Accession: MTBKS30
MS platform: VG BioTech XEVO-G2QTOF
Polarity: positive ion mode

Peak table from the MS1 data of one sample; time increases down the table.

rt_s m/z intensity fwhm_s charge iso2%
319 151.077 8.1e2 1 - -
319 443.274 7.3e2 1 - -
319 1121.495 6.1e2 2 1 -
319 267.214 5.2e2 2 - -
319 443.314 1.4e3 1 - -
319 397.131 1.0e3 2 - -
319 609.306 6.0e2 1 - -
319 267.208 5.5e2 1 - -
319 1169.499 5.2e2 1 - -
319 443.319 1.1e3 3 - -
319 1151.564 8.0e2 1 1 -
319 569.236 9.2e2 1 - -
319 503.264 8.5e2 2 - -
319 794.354 8.3e2 1 - -
319 827.437 5.2e2 3 - -
319 299.165 1.0e3 2 - -
319 1069.483 6.7e2 1 - -
319 1071.508 6.5e2 1 - -
319 451.247 6.5e2 3 - -
319 303.238 6.4e2 1 - -
319 1107.531 6.1e2 2 - -
319 1189.468 6.0e2 2 - -
319 989.502 5.7e2 3 - -
319 1151.524 5.5e2 2 - -
319 285.221 1.2e3 3 - -
319 1169.470 6.6e2 3 1 52
319 1203.465 5.5e2 1 - -
319 127.039 5.4e2 3 - -
319 533.273 5.0e2 1 - -
319 1072.498 5.8e2 2 - -
319 1151.544 9.0e2 2 - -
319 159.119 5.8e2 1 - -
319 888.358 5.0e2 1 1 -
320 215.175 8.7e2 1 - -
320 490.276 6.9e2 1 - -
320 591.289 6.3e2 1 - -
320 487.252 5.2e2 1 - -
320 472.280 1.2e3 2 - -
320 1188.474 9.9e2 1 - -
320 888.368 6.3e2 2 1 -
